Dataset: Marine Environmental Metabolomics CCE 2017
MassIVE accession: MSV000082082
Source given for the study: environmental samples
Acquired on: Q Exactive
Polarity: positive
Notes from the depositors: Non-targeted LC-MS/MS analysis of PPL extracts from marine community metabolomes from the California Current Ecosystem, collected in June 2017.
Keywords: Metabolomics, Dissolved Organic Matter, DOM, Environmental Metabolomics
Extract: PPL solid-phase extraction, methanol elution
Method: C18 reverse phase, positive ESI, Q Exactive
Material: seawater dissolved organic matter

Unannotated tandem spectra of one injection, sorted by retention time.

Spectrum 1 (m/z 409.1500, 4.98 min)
109.065 / 311; 123.080 / 294; 135.080 / 324; 171.117 / 326; 173.096 / 354; 207.976 / 705; 211.112 / 307; 215.106 / 349; 227.106 / 288; 229.122 / 356; 239.107 / 299; 253.123 / 380; 255.137 / 313; 257.118 / 461; 257.153 / 284; 271.133 / 283; 281.117 / 358; 285.113 / 377; 285.149 / 384; 299.128 / 573; 299.163 / 440; 301.144 / 289; 303.123 / 312; 317.139 / 451; 327.122 / 530; 327.159 / 552; 331.117 / 305; 345.134 / 957; 345.171 / 580; 355.118 / 302; 355.155 / 315; 363.142 / 724; 373.125 / 579; 373.167 / 524; 391.132 / 1000; 391.186 / 662

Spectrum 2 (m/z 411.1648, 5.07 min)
109.065 / 426; 123.081 / 349; 157.101 / 375; 159.117 / 304; 173.096 / 311; 175.112 / 319; 177.091 / 308; 187.112 / 312; 189.092 / 372; 203.107 / 325; 213.127 / 352; 229.122 / 324; 241.124 / 347; 243.102 / 303; 243.138 / 303; 255.137 / 333; 257.117 / 316; 259.132 / 390; 269.117 / 317; 273.112 / 365; 283.132 / 577; 287.127 / 485; 301.143 / 623; 311.127 / 511; 315.122 / 329; 319.155 / 376; 329.138 / 1000; 329.175 / 426; 333.133 / 336; 347.149 / 923; 357.134 / 547; 365.160 / 415; 375.142 / 945; 375.182 / 301; 393.154 / 773; 411.161 / 893

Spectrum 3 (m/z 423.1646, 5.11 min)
109.065 / 171; 147.080 / 179; 183.117 / 168; 213.091 / 184; 213.127 / 194; 215.108 / 212; 227.106 / 200; 229.123 / 166; 253.122 / 232; 255.138 / 202; 257.117 / 187; 267.137 / 201; 271.132 / 220; 281.116 / 172; 285.112 / 202; 285.148 / 180; 295.131 / 273; 299.128 / 242; 299.164 / 176; 313.143 / 338; 313.179 / 187; 317.138 / 191; 331.154 / 204; 341.138 / 445; 341.176 / 202; 345.134 / 195; 359.149 / 610; 359.187 / 261; 363.143 / 182; 369.133 / 274; 377.160 / 292; 387.140 / 477; 387.191 / 222; 405.151 / 503; 405.196 / 226; 423.161 / 1000

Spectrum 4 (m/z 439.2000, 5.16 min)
107.085 / 329; 109.065 / 463; 119.085 / 361; 123.080 / 395; 133.101 / 336; 157.101 / 359; 161.096 / 366; 173.096 / 420; 177.091 / 345; 185.096 / 348; 199.112 / 331; 201.091 / 357; 203.107 / 330; 205.086 / 347; 215.107 / 392; 241.122 / 376; 283.132 / 341; 285.148 / 417; 297.148 / 347; 311.126 / 375; 311.163 / 414; 315.122 / 435; 329.138 / 717; 329.174 / 440; 339.159 / 375; 343.155 / 377; 357.132 / 839; 357.170 / 610; 375.144 / 860; 375.183 / 382; 385.127 / 356; 385.171 / 549; 393.151 / 542; 403.131 / 729; 403.177 / 466; 421.144 / 1000

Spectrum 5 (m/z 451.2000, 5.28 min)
93.070 / 464; 107.086 / 605; 119.085 / 581; 121.101 / 465; 123.080 / 631; 133.101 / 494; 145.101 / 461; 161.096 / 549; 165.090 / 457; 173.096 / 553; 183.117 / 593; 201.091 / 503; 211.112 / 540; 213.127 / 478; 225.128 / 514; 227.107 / 490; 255.138 / 461; 281.153 / 494; 295.132 / 450; 313.143 / 614; 323.164 / 507; 327.160 / 484; 341.139 / 989; 341.176 / 478; 351.159 / 497; 359.148 / 461; 369.131 / 639; 369.171 / 1000; 387.137 / 869; 387.182 / 691; 397.165 / 654; 415.127 / 768; 415.181 / 787; 433.148 / 800; 433.198 / 829; 447.348 / 485

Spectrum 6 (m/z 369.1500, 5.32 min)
107.086 / 363; 109.065 / 299; 119.085 / 334; 157.102 / 296; 159.118 / 308; 161.097 / 323; 171.117 / 367; 175.111 / 344; 189.092 / 358; 199.112 / 385; 203.106 / 324; 213.127 / 296; 215.107 / 282; 217.123 / 388; 227.108 / 299; 229.122 / 303; 231.101 / 387; 231.138 / 460; 241.124 / 395; 243.139 / 339; 245.117 / 502; 245.153 / 298; 259.133 / 755; 263.128 / 412; 269.117 / 283; 277.143 / 410; 287.128 / 857; 287.164 / 285; 291.123 / 361; 305.138 / 1000; 315.122 / 443; 315.159 / 406; 323.149 / 486; 333.132 / 974; 333.169 / 414; 351.142 / 923

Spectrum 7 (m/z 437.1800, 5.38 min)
83.049 / 224; 109.065 / 196; 119.086 / 216; 133.101 / 232; 143.086 / 199; 147.081 / 192; 157.101 / 253; 159.081 / 198; 159.117 / 196; 187.112 / 238; 189.091 / 194; 229.122 / 226; 241.122 / 285; 243.101 / 194; 243.138 / 229; 253.122 / 215; 267.139 / 401; 271.132 / 235; 281.153 / 239; 283.133 / 243; 285.147 / 242; 295.132 / 265; 309.148 / 233; 311.161 / 197; 313.143 / 238; 327.159 / 452; 337.145 / 297; 345.170 / 259; 355.155 / 483; 359.150 / 191; 373.165 / 571; 383.146 / 375; 391.180 / 303; 401.158 / 505; 419.170 / 553; 437.185 / 1000

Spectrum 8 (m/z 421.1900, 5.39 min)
107.085 / 189; 119.085 / 224; 123.080 / 198; 133.101 / 202; 157.101 / 221; 161.096 / 255; 173.097 / 194; 211.112 / 200; 215.107 / 207; 225.127 / 221; 227.143 / 217; 241.123 / 192; 255.101 / 191; 255.137 / 259; 267.138 / 244; 269.152 / 204; 283.133 / 190; 293.153 / 233; 297.147 / 371; 311.163 / 354; 313.144 / 194; 315.122 / 193; 315.159 / 204; 329.175 / 310; 339.159 / 408; 343.156 / 244; 357.131 / 327; 357.172 / 568; 367.154 / 217; 375.143 / 186; 375.184 / 327; 385.127 / 216; 385.167 / 566; 403.137 / 348; 403.181 / 558; 421.196 / 1000

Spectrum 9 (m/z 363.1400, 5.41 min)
93.070 / 134; 133.101 / 137; 145.101 / 153; 157.101 / 160; 161.097 / 162; 169.101 / 127; 171.117 / 137; 197.133 / 172; 201.092 / 159; 211.112 / 128; 225.128 / 183; 229.123 / 161; 239.143 / 149; 243.137 / 180; 253.121 / 138; 253.159 / 140; 255.138 / 146; 257.119 / 146; 257.152 / 167; 271.133 / 293; 271.169 / 186; 281.116 / 140; 281.153 / 202; 285.149 / 135; 299.128 / 362; 299.164 / 413; 301.145 / 137; 303.122 / 141; 317.138 / 386; 317.175 / 266; 319.165 / 194; 327.121 / 165; 327.161 / 288; 345.133 / 344; 345.172 / 425; 363.143 / 1000

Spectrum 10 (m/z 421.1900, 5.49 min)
95.085 / 153; 107.086 / 161; 109.065 / 173; 119.085 / 160; 135.080 / 170; 145.101 / 169; 161.096 / 171; 173.096 / 173; 203.106 / 179; 215.107 / 157; 223.149 / 168; 255.137 / 167; 267.138 / 153; 269.116 / 162; 269.153 / 229; 283.133 / 160; 283.168 / 162; 293.153 / 183; 295.169 / 164; 297.148 / 235; 311.128 / 164; 311.163 / 225; 315.158 / 204; 329.137 / 155; 329.174 / 231; 339.159 / 353; 343.154 / 181; 357.133 / 327; 357.170 / 347; 367.154 / 189; 375.139 / 222; 375.186 / 232; 385.167 / 320; 403.136 / 268; 403.179 / 429; 421.189 / 1000

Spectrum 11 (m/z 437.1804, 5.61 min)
83.050 / 197; 95.049 / 209; 107.086 / 242; 109.065 / 219; 119.086 / 194; 135.081 / 174; 145.102 / 208; 157.102 / 185; 159.118 / 184; 171.118 / 186; 173.096 / 215; 175.076 / 198; 177.092 / 234; 183.118 / 162; 199.112 / 168; 253.122 / 161; 257.118 / 197; 267.138 / 240; 269.154 / 228; 281.154 / 190; 295.132 / 175; 309.148 / 249; 311.165 / 199; 313.143 / 241; 327.160 / 345; 337.143 / 195; 341.138 / 187; 345.171 / 232; 355.155 / 391; 355.192 / 287; 373.166 / 408; 383.149 / 238; 391.175 / 225; 401.157 / 473; 419.169 / 583; 437.184 / 1000

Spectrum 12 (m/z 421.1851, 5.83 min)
107.085 / 410; 109.065 / 309; 119.086 / 316; 133.101 / 294; 135.080 / 316; 147.080 / 299; 171.117 / 306; 175.112 / 321; 177.091 / 287; 183.117 / 339; 185.096 / 292; 213.128 / 307; 225.128 / 330; 227.107 / 298; 241.123 / 295; 251.143 / 340; 255.138 / 319; 265.158 / 292; 269.153 / 332; 283.169 / 301; 293.153 / 333; 297.147 / 413; 311.127 / 351; 311.164 / 476; 315.159 / 387; 321.147 / 323; 329.174 / 385; 339.160 / 809; 343.155 / 312; 357.132 / 370; 357.170 / 990; 367.155 / 344; 375.182 / 604; 385.164 / 878; 403.136 / 411; 403.178 / 1000

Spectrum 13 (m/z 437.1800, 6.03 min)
93.070 / 202; 95.049 / 215; 95.086 / 213; 105.070 / 209; 107.086 / 206; 119.086 / 280; 123.081 / 267; 133.101 / 299; 135.080 / 242; 157.101 / 284; 161.096 / 224; 167.070 / 205; 173.132 / 201; 175.112 / 230; 177.090 / 216; 189.091 / 216; 255.139 / 204; 267.138 / 252; 271.133 / 204; 281.153 / 203; 299.164 / 301; 309.147 / 228; 311.163 / 220; 313.143 / 297; 327.158 / 321; 337.179 / 223; 355.154 / 414; 355.191 / 343; 359.149 / 229; 373.163 / 531; 383.149 / 260; 383.186 / 208; 401.154 / 509; 401.198 / 249; 419.164 / 493; 437.176 / 1000

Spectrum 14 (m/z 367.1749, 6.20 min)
95.085 / 286; 109.065 / 286; 117.091 / 536; 119.085 / 291; 133.101 / 326; 145.101 / 391; 151.075 / 312; 157.101 / 297; 159.117 / 390; 171.117 / 311; 173.096 / 299; 173.132 / 279; 187.112 / 305; 189.127 / 307; 201.127 / 280; 203.106 / 285; 215.143 / 342; 229.122 / 414; 243.138 / 511; 247.132 / 297; 257.153 / 673; 261.148 / 288; 271.133 / 299; 275.164 / 448; 285.148 / 730; 289.143 / 466; 303.122 / 289; 303.158 / 878; 313.142 / 375; 321.170 / 546; 331.154 / 915; 331.191 / 308; 332.188 / 634; 349.128 / 347; 349.165 / 1000; 367.173 / 839

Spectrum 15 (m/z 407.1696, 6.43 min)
93.070 / 158; 95.085 / 169; 107.085 / 149; 109.065 / 132; 119.086 / 137; 123.080 / 161; 133.101 / 147; 159.117 / 135; 171.117 / 152; 173.096 / 182; 177.091 / 138; 187.112 / 151; 201.091 / 131; 201.128 / 136; 213.127 / 150; 227.144 / 151; 255.138 / 155; 269.152 / 133; 283.132 / 169; 283.168 / 135; 297.147 / 166; 297.185 / 249; 311.163 / 150; 315.158 / 193; 325.143 / 253; 325.179 / 192; 343.154 / 367; 343.191 / 286; 345.169 / 157; 361.164 / 264; 361.202 / 133; 371.147 / 277; 371.188 / 299; 389.150 / 335; 389.203 / 429; 407.167 / 1000

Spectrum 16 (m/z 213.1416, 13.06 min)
95.016 / 11; 113.016 / 16; 129.048 / 196; 130.933 / 7; 131.027 / 54; 145.043 / 308; 147.022 / 27; 148.944 / 19; 148.977 / 68; 162.993 / 286; 179.100 / 65; 186.009 / 13; 195.094 / 7; 195.131 / 201; 197.110 / 94; 213.142 / 1000

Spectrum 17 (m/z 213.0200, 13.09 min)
82.945 / 30; 84.960 / 48; 88.953 / 27; 89.906 / 87; 95.016 / 21; 113.017 / 22; 121.958 / 80; 129.048 / 318; 130.933 / 118; 130.958 / 81; 131.027 / 93; 145.043 / 477; 147.022 / 49; 148.944 / 305; 148.969 / 228; 148.978 / 197; 162.993 / 1000; 166.954 / 49; 166.979 / 28; 171.960 / 27; 171.985 / 24; 179.100 / 104; 186.009 / 56; 195.131 / 317; 197.111 / 144; 213.020 / 588

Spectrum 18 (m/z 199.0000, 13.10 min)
75.936 / 24; 84.960 / 51; 97.008 / 47; 106.992 / 109; 115.964 / 44; 116.962 / 147; 125.003 / 365; 129.979 / 27; 130.967 / 28; 134.972 / 191; 148.977 / 1000; 158.003 / 143; 171.993 / 35; 176.013 / 99; 181.049 / 30; 199.004 / 487

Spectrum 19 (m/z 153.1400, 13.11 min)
79.997 / 13; 88.004 / 27; 88.952 / 18; 89.002 / 286; 97.009 / 17; 98.007 / 159; 100.014 / 35; 101.011 / 60; 107.013 / 8; 110.016 / 12; 111.968 / 87; 112.018 / 59; 115.964 / 11; 117.960 / 83; 118.968 / 17; 129.979 / 50; 130.017 / 6; 133.975 / 6; 135.970 / 52; 140.975 / 30; 153.139 / 1000

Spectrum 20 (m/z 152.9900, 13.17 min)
79.997 / 33; 88.004 / 72; 88.952 / 248; 89.002 / 479; 97.010 / 47; 98.007 / 304; 100.014 / 88; 101.011 / 43; 106.963 / 65; 111.968 / 1000; 112.018 / 98; 113.964 / 42; 115.964 / 30; 117.960 / 143; 118.967 / 26; 129.979 / 534; 130.016 / 26; 131.974 / 26; 135.970 / 82; 140.975 / 52
